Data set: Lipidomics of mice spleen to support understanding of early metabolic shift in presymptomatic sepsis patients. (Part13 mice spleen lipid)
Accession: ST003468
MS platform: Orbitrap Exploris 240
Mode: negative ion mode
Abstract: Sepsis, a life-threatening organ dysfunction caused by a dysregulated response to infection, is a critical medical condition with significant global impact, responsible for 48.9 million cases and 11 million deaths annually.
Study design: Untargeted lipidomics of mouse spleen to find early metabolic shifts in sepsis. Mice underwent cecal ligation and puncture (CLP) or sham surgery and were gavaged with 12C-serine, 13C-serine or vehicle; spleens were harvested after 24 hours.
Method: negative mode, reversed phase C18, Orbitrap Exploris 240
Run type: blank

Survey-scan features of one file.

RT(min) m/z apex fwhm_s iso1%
7.59 914.029 3.6e4 14 -
7.59 203.060 2.8e4 25 -
7.59 916.025 2.2e4 4 -
7.60 318.937 3.1e4 37 -
7.60 687.773 2.4e4 37 -
7.60 298.156 2.3e4 9 -
7.62 625.803 2.6e4 13 -
7.62 304.940 2.3e4 8 -
7.63 912.030 2.9e4 13 -
7.63 520.832 2.8e4 13 -
7.63 309.174 2.5e4 16 -
7.63 462.879 2.3e4 36 -
7.63 275.906 2.2e4 17 -
7.64 508.816 2.3e4 9 -
7.65 323.900 3.0e4 33 -
7.65 267.847 2.8e4 19 -
7.68 291.200 2.8e4 30 -
7.68 506.132 2.1e4 13 -
7.69 308.935 3.2e4 65 -
7.69 913.031 2.5e4 12 -
7.69 574.177 2.4e4 18 -
7.69 452.845 2.3e4 15 -
7.69 280.905 2.2e4 16 -
7.70 432.856 2.2e4 15 -
7.70 504.864 2.1e4 14 -
7.71 576.803 3.4e4 13 -
7.71 279.857 2.9e4 37 -
7.71 206.966 2.6e4 5 -
7.71 305.900 2.1e4 7 -
7.73 564.829 3.5e4 21 -
7.73 304.903 2.4e4 7 -
7.74 272.959 3.1e4 34 -
7.74 393.172 2.8e4 24 -
7.74 329.085 2.4e4 23 -
7.78 465.247 2.2e4 15 -
7.78 551.799 2.1e4 5 -
7.79 560.819 4.7e4 14 -
7.79 460.876 3.2e4 29 -
7.79 712.838 2.6e4 19 -
7.79 233.915 2.5e4 17 -
